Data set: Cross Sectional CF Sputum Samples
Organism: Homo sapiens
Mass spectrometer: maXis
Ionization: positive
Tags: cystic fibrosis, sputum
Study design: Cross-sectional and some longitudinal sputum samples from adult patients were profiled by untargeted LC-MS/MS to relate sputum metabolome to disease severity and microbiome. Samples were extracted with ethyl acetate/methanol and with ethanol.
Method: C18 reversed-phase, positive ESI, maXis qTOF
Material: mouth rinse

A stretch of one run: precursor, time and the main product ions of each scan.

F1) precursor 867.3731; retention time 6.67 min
135.006 12
167.128 11
176.062 11
222.878 10
337.915 13
365.295 10
437.189 52
437.297 12
438.192 10
451.207 36
451.291 10
452.149 10
453.167 100
454.169 20
455.177 12
518.315 10
531.202 10
551.151 11
568.331 10
583.991 10
654.361 10
735.974 11

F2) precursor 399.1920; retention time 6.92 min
98.891 9
105.075 10
115.956 11
119.083 13
129.069 10
131.041 12
133.065 100
147.122 11
163.118 11
175.017 13
196.994 11
227.046 22
231.093 9
245.057 10
287.067 13
288.069 11
299.189 10
313.122 10
315.183 10
331.177 10
343.131 15
379.310 9

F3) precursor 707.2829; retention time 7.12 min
162.048 10
163.072 13
189.054 10
198.868 13
290.956 10
304.965 8
356.211 10
361.144 10
365.137 100
366.139 37
367.135 20
390.185 9
396.754 10
412.921 9
419.178 30
422.836 9
449.208 10
463.206 11
469.120 10
481.993 10
535.311 12
607.424 9

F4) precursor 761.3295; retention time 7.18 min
175.040 6
205.168 7
212.925 6
251.815 6
289.006 7
292.028 6
315.193 5
338.745 6
339.305 6
365.136 26
366.136 10
371.155 6
399.221 6
416.025 6
418.990 7
419.182 100
420.184 47
421.236 6
422.187 6
457.878 7
466.004 6
665.186 7

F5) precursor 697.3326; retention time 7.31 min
135.002 10
198.865 8
244.074 7
244.879 9
270.911 9
298.302 11
301.145 13
302.146 11
332.169 7
343.175 9
365.934 8
368.688 8
390.845 9
410.029 7
419.181 100
420.185 55
420.227 8
421.187 9
425.132 9
461.176 8
493.983 8
519.139 9

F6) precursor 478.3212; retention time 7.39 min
89.019 6
143.082 4
147.023 5
172.979 5
188.033 4
201.128 4
202.990 5
210.055 5
248.207 4
287.147 5
290.993 4
296.082 4
330.205 6
332.332 4
365.197 4
419.226 4
434.257 14
435.088 5
437.218 4
449.282 6
474.526 5
478.323 100

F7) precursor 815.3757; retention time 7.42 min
160.186 8
184.077 27
208.106 9
220.868 7
234.262 9
249.125 7
274.058 8
278.900 7
298.275 7
302.022 7
334.023 7
336.061 7
358.959 8
376.412 8
419.050 7
419.184 100
420.184 48
421.185 16
437.192 19
589.205 8
655.033 7
781.261 7

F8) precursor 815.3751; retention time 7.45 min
119.084 14
127.835 14
130.051 11
146.871 14
160.028 11
184.073 56
214.067 11
243.038 11
278.177 12
299.196 11
302.150 12
331.232 12
337.094 25
350.922 11
366.132 12
419.185 100
420.184 32
421.222 15
431.893 11
513.110 13
520.313 11
646.119 14

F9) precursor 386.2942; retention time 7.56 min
107.067 26
107.090 42
117.071 41
119.082 75
132.987 33
134.998 42
135.086 39
164.928 27
176.965 19
189.109 36
227.025 29
232.137 44
242.050 26
245.044 32
256.887 34
288.300 51
298.065 25
305.094 33
314.104 43
324.323 61
386.296 100

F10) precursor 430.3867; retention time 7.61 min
107.084 71
136.005 70
151.010 55
156.135 49
164.920 100
174.148 54
189.017 80
192.042 49
193.044 61
196.046 51
198.859 68
247.093 53
250.923 49
291.210 69
298.323 81
307.313 88
315.010 51
344.849 51
356.204 59
370.240 48
374.298 68
430.388 66

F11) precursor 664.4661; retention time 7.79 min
89.060 12
90.063 13
183.191 16
185.910 11
233.025 10
244.876 10
255.068 10
274.087 10
275.128 14
293.845 11
313.213 10
377.307 14
413.267 12
427.360 13
459.299 10
461.274 10
484.678 11
523.087 10
584.582 10
610.136 11
622.062 12
664.468 100

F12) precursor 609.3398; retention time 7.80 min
131.089 10
132.992 8
133.088 10
156.892 9
176.064 9
177.111 9
184.069 9
223.089 8
224.010 8
254.212 7
265.008 10
321.122 8
337.115 11
353.175 9
367.243 8
373.172 10
375.083 11
377.945 9
415.251 12
422.043 7
429.211 8
609.337 100

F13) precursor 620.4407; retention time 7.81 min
118.108 7
133.087 9
135.004 7
178.130 7
182.084 10
190.020 8
234.143 7
254.053 9
275.092 7
299.199 9
333.264 11
335.940 8
349.141 7
358.918 8
370.906 8
377.164 8
437.097 9
443.994 7
558.016 10
605.109 8
618.522 10
620.440 100

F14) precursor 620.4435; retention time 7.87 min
81.997 54
115.080 52
135.004 62
159.021 51
182.895 54
191.170 53
204.042 65
227.139 51
273.867 60
288.290 55
301.176 53
339.129 49
363.273 64
373.974 47
393.963 55
416.949 54
422.851 55
455.994 53
478.001 87
539.994 72
540.038 65
620.439 100

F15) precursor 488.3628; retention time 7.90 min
119.088 4
125.094 5
133.063 4
135.082 4
164.928 4
167.005 4
184.107 5
211.151 5
235.975 3
239.140 4
284.857 4
306.164 4
309.079 4
355.888 4
373.736 4
401.878 4
421.140 4
432.029 5
435.930 5
469.047 5
481.272 5
488.363 100

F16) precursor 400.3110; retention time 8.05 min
133.063 29
172.034 37
174.050 32
175.014 24
176.021 37
186.909 32
225.107 20
250.914 27
256.155 22
280.117 28
308.206 23
319.127 17
333.014 25
333.177 29
383.281 28
396.089 17
400.313 100

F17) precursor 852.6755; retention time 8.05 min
65.052 12
125.000 13
133.086 16
140.078 17
175.037 13
175.064 13
177.116 13
184.073 100
185.066 11
186.078 15
209.134 13
316.080 11
328.077 11
338.097 12
383.713 12
403.898 13
487.971 11
569.237 11
571.268 19
591.210 11
808.004 25
851.049 11

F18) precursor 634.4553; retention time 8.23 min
89.062 20
100.953 15
118.989 19
128.088 16
135.005 33
140.903 14
158.965 25
164.928 15
176.135 19
179.132 14
242.855 15
245.841 15
255.929 18
301.911 14
306.842 14
322.916 19
387.014 17
416.251 15
431.108 14
460.714 14
473.868 17
634.453 100

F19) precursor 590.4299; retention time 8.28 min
102.979 18
162.991 18
175.003 20
217.079 18
219.178 21
237.872 16
253.743 18
260.950 19
281.809 17
332.256 21
337.102 24
339.286 16
371.825 21
393.207 32
470.965 17
545.073 20
568.805 19
569.265 17
572.775 16
587.416 17
587.547 20
590.430 100

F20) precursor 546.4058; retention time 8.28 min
82.945 10
133.065 11
135.003 9
196.874 10
236.916 9
285.183 10
288.837 10
293.079 9
299.199 9
301.139 12
320.962 9
323.209 9
329.212 8
349.301 9
369.132 10
427.139 9
435.291 13
454.434 9
508.272 8
509.083 10
542.398 9
546.404 100

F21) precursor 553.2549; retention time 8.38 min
89.059 13
111.045 9
119.084 11
135.005 10
147.015 15
150.934 11
177.113 9
203.103 12
223.882 10
225.112 11
233.225 11
249.169 10
255.891 9
297.897 10
321.774 11
371.246 9
419.180 16
438.215 12
480.320 10
550.008 9
550.617 22
553.255 100

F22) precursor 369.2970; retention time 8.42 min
105.030 8
119.082 4
132.991 7
212.061 6
214.119 6
227.184 4
254.135 10
264.132 7
273.019 7
300.993 6
324.328 11
336.148 5
369.297 100

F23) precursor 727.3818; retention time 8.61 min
86.097 17
90.059 18
140.069 16
194.118 17
195.127 22
200.122 15
294.107 15
337.049 18
338.098 15
376.396 16
386.033 16
544.474 17
553.247 43
581.245 31
612.131 17
651.820 16
659.284 100
661.302 30
667.027 16
669.324 21
682.996 17
700.305 17

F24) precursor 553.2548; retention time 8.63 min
83.050 5
119.084 9
120.090 8
135.077 4
163.082 3
181.087 5
189.990 4
195.965 3
264.125 3
269.121 4
308.216 4
355.067 3
359.396 4
397.209 3
419.180 11
463.213 3
485.295 4
510.375 3
550.268 4
550.633 8
551.623 3
553.255 100

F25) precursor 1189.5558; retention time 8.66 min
119.085 10
228.952 5
348.947 7
370.745 5
373.940 6
376.316 6
397.198 6
398.203 6
412.185 5
424.914 5
449.979 5
511.589 6
513.822 6
531.276 22
553.256 100
553.515 6
554.256 31
555.267 12
573.404 6
659.285 10
660.293 9
1002.685 6

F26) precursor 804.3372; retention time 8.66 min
135.003 13
151.011 40
166.092 22
167.042 34
167.115 15
168.038 37
172.054 13
184.073 43
185.085 14
186.073 17
234.758 14
271.117 13
304.983 13
368.082 14
447.654 15
553.270 14
581.232 18
659.296 100
660.292 40
660.339 13
802.559 13
802.679 14

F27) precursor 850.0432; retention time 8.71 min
78.920 13
86.092 11
110.096 18
146.972 11
183.956 13
184.073 100
185.076 17
225.053 12
233.076 13
315.002 12
415.339 12
439.035 12
485.190 13
496.026 12
498.025 11
502.315 13
518.835 11
590.474 13
659.292 23
791.640 11
798.759 13
807.997 25

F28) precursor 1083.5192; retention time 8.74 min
119.086 3
531.270 4
532.268 4
553.256 100
553.356 3
554.258 54
554.382 3
555.263 12

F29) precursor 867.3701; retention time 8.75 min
184.077 22
206.886 11
226.950 12
240.124 17
256.881 13
285.099 15
299.195 12
337.104 18
338.107 19
338.203 14
394.899 11
407.007 12
419.185 11
493.139 14
553.255 100
553.342 12
554.262 48
555.240 18
572.019 12
582.742 11
664.678 11
747.783 12

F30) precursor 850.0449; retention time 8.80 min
90.893 10
178.120 9
182.911 9
184.074 100
185.077 10
203.064 9
221.001 8
263.122 10
295.921 10
337.155 10
368.895 9
377.864 9
392.978 9
442.747 9
450.194 12
456.942 9
553.257 13
669.685 9
679.950 9
743.533 9
808.001 33
808.987 9
